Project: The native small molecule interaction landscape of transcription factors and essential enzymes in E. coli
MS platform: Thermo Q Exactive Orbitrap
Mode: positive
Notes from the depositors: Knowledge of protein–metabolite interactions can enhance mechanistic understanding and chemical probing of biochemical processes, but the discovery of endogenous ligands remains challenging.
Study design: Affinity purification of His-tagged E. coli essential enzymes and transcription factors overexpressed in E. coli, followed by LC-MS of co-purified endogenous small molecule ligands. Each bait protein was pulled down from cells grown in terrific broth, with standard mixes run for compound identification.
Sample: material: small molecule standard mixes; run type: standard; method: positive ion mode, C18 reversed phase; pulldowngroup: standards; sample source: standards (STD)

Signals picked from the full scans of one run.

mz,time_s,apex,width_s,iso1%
161.010,80,4.6e4,91,-
424.803,80,1.6e4,44,-
167.070,80,1.5e4,41,-
531.800,82,6.9e4,40,16
417.840,82,2.5e4,50,-
309.900,82,1.8e4,89,-
401.822,83,1.8e4,43,-
426.798,84,4.6e4,46,-
183.912,84,3.5e4,106,-
230.868,84,1.5e4,38,-
494.717,85,2.8e4,83,-
266.889,85,2.7e4,56,-
277.921,85,1.7e4,43,-
247.998,86,4.5e4,30,-
158.017,87,4.5e4,100,-
262.894,87,4.5e4,112,-
287.859,87,1.7e4,44,-
257.960,87,1.6e4,8,-
188.948,89,4.4e4,42,-
514.723,89,2.6e4,42,-
266.911,89,1.5e4,42,-
281.912,90,1.7e5,106,-
285.863,90,5.5e4,65,-
206.959,90,3.9e4,29,-
217.032,90,3.5e4,44,-
336.895,90,1.6e4,44,-
231.970,92,7.4e4,89,-
279.918,92,2.8e4,102,-
198.854,92,1.6e4,45,-
545.815,92,1.5e4,38,-
213.185,93,1.7e4,45,-
349.824,93,1.6e4,38,-
471.796,94,1.6e4,43,-
187.040,95,1.2e5,4,-
264.983,95,9.8e4,4,-
165.058,95,4.9e4,6,-
201.923,95,3.2e4,84,-
268.934,95,3.1e4,101,-
171.066,95,2.8e4,4,-
296.002,95,1.7e4,6,-
234.899,96,2.1e4,99,-
246.902,96,1.8e4,85,-
345.875,96,1.8e4,34,-
560.765,96,1.7e4,24,-
574.745,98,3.0e4,41,-
299.879,98,1.6e4,45,-
197.081,100,1.8e4,54,-
274.851,102,1.6e4,46,-
281.011,103,1.7e5,5,-
236.985,103,2.7e4,3,-
163.076,104,3.4e4,7,-
226.952,104,2.1e4,60,-
490.830,104,2.1e4,4,-
245.982,105,2.5e5,5,-
309.026,105,2.3e5,4,-
231.018,105,2.1e5,5,-
292.006,105,2.1e5,5,-
333.045,105,2.0e5,4,-
255.035,105,2.0e5,5,-
359.923,105,2.0e5,7,-
237.024,105,1.9e5,5,-
388.028,105,1.8e5,4,-
359.074,105,1.8e5,4,-
346.915,105,1.7e5,7,-
182.974,105,1.6e5,4,-
315.017,105,1.5e5,4,-
328.025,105,1.5e5,4,-
199.018,105,1.4e5,5,-
185.012,105,1.4e5,5,-
253.065,105,1.3e5,4,-
310.024,105,1.3e5,4,-
339.002,105,1.3e5,5,-
313.060,105,1.2e5,4,-
277.032,105,1.2e5,5,-
171.023,105,1.1e5,4,-
267.011,105,1.0e5,5,-
228.009,105,1.0e5,5,-
305.986,105,9.9e4,4,-
316.954,105,9.5e4,4,-
299.022,105,9.4e4,4,-
236.961,105,9.0e4,8,-
299.071,105,9.0e4,4,-
278.999,105,9.0e4,7,-
251.033,105,9.0e4,4,-
342.040,105,8.3e4,4,-
258.993,105,8.2e4,4,-
213.006,105,8.1e4,5,-
334.964,105,7.9e4,5,-
243.032,105,7.8e4,4,-
241.037,105,7.6e4,4,-
245.993,105,7.6e4,5,-
398.996,105,7.5e4,4,-
244.995,105,7.3e4,5,-
211.045,105,7.2e4,5,-
340.944,105,7.1e4,5,-
263.026,105,7.0e4,5,-
410.946,105,6.8e4,4,-
230.008,105,6.7e4,5,-
406.918,105,6.7e4,4,-
390.941,105,5.9e4,5,-
